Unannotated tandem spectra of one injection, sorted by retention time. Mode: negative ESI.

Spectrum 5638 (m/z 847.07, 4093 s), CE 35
mass/charge	314.01	339.11	497.22	498.46	514.28	516.28	635.40	714.02	755.36	772.42	786.97	787.98	793.13	800.27	800.97	821.34	825.18	847.37
rel_int	65.3	34.0	100.0	28.4	28.2	88.1	94.4	10.7	32.0	10.8	45.3	6.6	19.0	85.4	31.5	56.1	90.0	54.4

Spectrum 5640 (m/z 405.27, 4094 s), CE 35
mass/charge	333.27	341.34	359.31	370.04	386.76	387.45
rel_int	3.1	31.4	100.0	3.4	3.1	5.3

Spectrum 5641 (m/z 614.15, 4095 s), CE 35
mass/charge	347.31	491.37	500.71	513.08	518.95	529.28	546.15	567.74	569.30	571.08	578.38	586.86	593.39	596.21	604.82	606.17
rel_int	9.7	32.5	21.9	6.7	14.4	5.5	22.2	69.0	14.4	9.3	81.4	8.6	26.0	71.8	100.0	25.7

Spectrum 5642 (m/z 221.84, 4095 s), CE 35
mass/charge	149.10	177.05	177.99	203.73	205.00	222.03
rel_int	3.0	12.7	4.9	100.0	17.7	6.1

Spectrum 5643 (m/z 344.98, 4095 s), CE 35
mass/charge	199.33	249.41	259.21	265.34	271.08	281.01	283.32	299.31	301.01	309.26	326.22	327.33
rel_int	3.9	9.8	3.0	3.0	6.8	100.0	5.7	3.9	33.3	16.7	16.8	74.8

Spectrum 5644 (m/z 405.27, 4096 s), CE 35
mass/charge	193.24	293.07	310.97	342.51	359.11	360.17	370.19	387.46	388.55	389.20
rel_int	5.4	27.6	80.7	24.8	6.6	100.0	10.1	9.4	11.9	12.2

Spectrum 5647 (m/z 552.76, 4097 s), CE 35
mass/charge	201.94	203.84	219.92	221.85	323.83	454.24	456.16	457.41	467.19	485.01	506.22	507.12	508.20	509.00	514.23	515.61	516.39	534.33	535.20
rel_int	3.4	20.0	3.4	100.0	6.2	6.1	81.9	30.2	5.6	4.2	14.8	4.9	8.3	6.7	19.6	3.5	10.7	3.1	7.8

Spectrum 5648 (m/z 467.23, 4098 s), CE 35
mass/charge	352.91	359.20	371.07	373.42	393.21	399.09	403.82	407.60	409.09	419.41	421.05	421.67	424.07	430.38	431.30	432.52	435.45	449.35	450.50	451.40	458.69	467.58
rel_int	8.1	12.6	13.7	3.8	7.3	19.8	30.0	4.3	16.5	4.4	40.2	4.7	6.1	6.4	15.8	7.6	4.9	100.0	9.4	9.6	17.2	8.2

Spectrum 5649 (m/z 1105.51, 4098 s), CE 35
mass/charge	997.19	1074.49	1085.89	1105.67
rel_int	100.0	99.7	83.0	29.8

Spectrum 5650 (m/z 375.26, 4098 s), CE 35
mass/charge	211.01	269.35	322.98	329.06	331.10	331.89	339.19	341.32	343.26	355.35	357.30	359.26
rel_int	3.9	4.2	4.2	6.3	6.5	5.1	7.2	19.7	8.1	6.7	100.0	7.3

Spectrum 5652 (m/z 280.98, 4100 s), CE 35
mass/charge	85.03	165.04	178.97	191.39	219.17	223.25	225.41	235.03	237.15	239.28	240.98	244.89	246.08	261.14	263.07	265.06	270.93
rel_int	3.7	3.5	4.7	3.5	7.9	6.8	3.1	29.6	22.9	7.7	3.1	5.1	6.0	4.6	100.0	89.4	7.3

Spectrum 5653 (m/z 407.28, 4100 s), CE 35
mass/charge	310.99	312.10	329.26	339.12	343.45	360.78	361.39	387.54	389.23	390.02
rel_int	59.0	6.2	3.4	3.2	37.8	5.7	46.0	3.1	100.0	4.7

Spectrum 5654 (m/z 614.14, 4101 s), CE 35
mass/charge	223.00	274.96	280.06	355.23	358.79	382.72	471.35	477.13	486.60	488.27	495.04	506.20	518.22	520.84	523.68	528.33	529.83	566.24	567.03	568.41	572.55	574.07	575.37	577.26	578.32	581.25	582.30	595.93	598.99
rel_int	27.6	7.3	13.4	17.3	7.3	41.4	8.5	31.2	10.1	8.5	24.4	10.5	14.5	24.8	24.0	5.3	17.0	20.2	22.0	100.0	33.9	8.3	6.1	18.7	15.1	18.7	40.2	39.4	13.1

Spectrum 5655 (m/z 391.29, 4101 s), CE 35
mass/charge	165.64	206.11	211.16	287.58	318.46	323.05	327.48	345.23	347.07	355.26	371.13	373.35	374.23
rel_int	3.9	3.7	3.1	4.8	4.8	3.2	16.0	100.0	4.7	7.4	3.8	30.0	8.6

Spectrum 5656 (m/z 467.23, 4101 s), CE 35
mass/charge	319.20	321.19	330.32	331.07	370.04	391.14	393.15	404.94	411.51	413.31	418.87	420.50	421.38	423.15	423.87	449.37	450.39	459.12
rel_int	6.4	13.5	8.9	5.1	4.3	3.1	3.8	6.7	5.3	6.6	4.8	16.7	29.2	16.2	4.5	100.0	10.5	4.7

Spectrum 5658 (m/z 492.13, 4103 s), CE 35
mass/charge	407.19	445.39	446.39	454.33	455.28	456.30	474.20
rel_int	4.1	14.8	8.3	44.1	26.2	100.0	5.6

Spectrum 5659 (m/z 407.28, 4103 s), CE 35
mass/charge	292.90	310.99	312.12	329.36	333.06	335.31	343.35	360.70	361.41	363.13	371.27	389.28
rel_int	9.5	59.5	11.6	11.0	3.3	3.4	42.9	9.8	41.2	6.0	5.0	100.0

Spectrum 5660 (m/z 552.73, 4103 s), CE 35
mass/charge	203.81	221.83	222.89	280.11	405.00	454.69	456.18	457.24	462.36	480.43	514.20	515.20	516.21	523.04	531.04	537.81
rel_int	13.3	67.2	3.1	7.3	4.4	7.9	100.0	4.6	3.9	5.0	6.3	3.0	23.7	4.2	4.7	3.7

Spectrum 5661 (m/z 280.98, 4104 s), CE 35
mass/charge	184.83	225.00	234.93	237.29	253.23	262.94	265.11
rel_int	3.0	4.8	3.3	12.6	4.2	100.0	36.8

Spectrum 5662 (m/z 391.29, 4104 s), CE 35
mass/charge	165.14	179.20	239.13	257.44	327.36	331.98	345.17	347.15	353.20	355.22	373.21
rel_int	3.2	3.9	3.4	3.7	25.5	3.4	100.0	7.9	4.9	8.0	17.7

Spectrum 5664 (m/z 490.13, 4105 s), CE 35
mass/charge	454.21
rel_int	100.0

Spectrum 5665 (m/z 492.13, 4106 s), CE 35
mass/charge	445.35	446.39	454.16	455.28	456.31	473.12	474.10
rel_int	18.4	9.8	50.0	39.2	100.0	3.7	7.5

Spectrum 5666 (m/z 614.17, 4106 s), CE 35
mass/charge	338.19	400.45	424.13	478.16	482.30	483.02	546.01	546.94	567.87	569.96	577.51	585.42	586.72	591.50	593.20	594.34	595.30	596.20	596.92
rel_int	20.7	30.2	29.3	20.9	15.9	100.0	21.0	30.3	41.1	38.3	89.3	16.9	12.8	64.5	83.7	13.7	13.5	77.4	46.0

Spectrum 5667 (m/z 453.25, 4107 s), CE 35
mass/charge	355.24	407.36	408.54	435.04
rel_int	3.1	100.0	4.8	5.9

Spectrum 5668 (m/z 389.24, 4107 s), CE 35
mass/charge	115.38	143.09	173.11	187.19	199.01	227.44	233.29	247.32	251.46	261.23	265.40	267.36	275.14	287.13	289.14	293.16	301.60	303.45	309.24	321.22	325.58	327.29	329.35	335.18	338.25	343.33	345.34	346.18	351.25	353.19	355.30	371.26	372.37	373.48
rel_int	5.2	7.5	6.5	4.7	4.7	9.6	4.0	4.3	6.1	5.5	7.1	8.2	19.3	4.2	12.7	10.8	5.7	6.9	16.9	4.9	6.1	12.8	9.7	9.4	3.9	97.6	6.9	5.0	3.6	16.7	3.1	100.0	37.8	19.2

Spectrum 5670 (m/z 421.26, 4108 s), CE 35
mass/charge	185.27	229.17	267.07	272.98	307.36	313.33	325.25	339.31	341.35	343.55	349.33	357.40	359.25	374.61	375.27	377.37	383.93	385.47	392.98	402.89	405.57	406.87	415.53
rel_int	7.0	4.0	3.7	4.4	4.4	3.9	27.6	41.1	14.0	4.0	4.0	100.0	5.9	6.2	38.6	11.2	6.6	10.5	3.1	22.2	4.2	4.2	3.3

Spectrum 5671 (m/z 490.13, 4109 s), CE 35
mass/charge	444.38	452.27	454.26
rel_int	3.0	3.2	100.0

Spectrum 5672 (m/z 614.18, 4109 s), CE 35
mass/charge	221.15	224.97	402.34	407.32	455.45	460.39	463.08	470.46	491.03	524.62	526.24	533.16	544.11	545.83	551.41	556.17	567.49	568.50	571.21	575.66	576.40	578.00	593.15	595.31	596.07	598.42
rel_int	17.1	6.8	52.9	47.1	28.1	15.8	14.7	29.9	22.6	64.9	31.2	31.7	23.8	10.2	41.7	17.4	66.2	33.5	100.0	8.8	29.2	28.7	27.1	5.6	54.1	14.7

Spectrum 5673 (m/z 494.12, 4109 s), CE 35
mass/charge	447.55	455.46	456.23	457.21	458.31	475.67
rel_int	22.4	27.4	100.0	47.0	46.0	14.6

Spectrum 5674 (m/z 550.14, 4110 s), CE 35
mass/charge	201.85	219.84	220.69	323.02	363.18	454.26	455.27	485.84	491.33	505.03	507.17	515.23	532.84
rel_int	35.3	70.8	4.6	3.1	5.3	23.6	100.0	4.2	24.5	17.7	6.8	44.3	12.8

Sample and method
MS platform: LTQ-FT (Thermo Fisher Scientific)
This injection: a blank or control run
Study: LC-MS analysis of parsley
Accession: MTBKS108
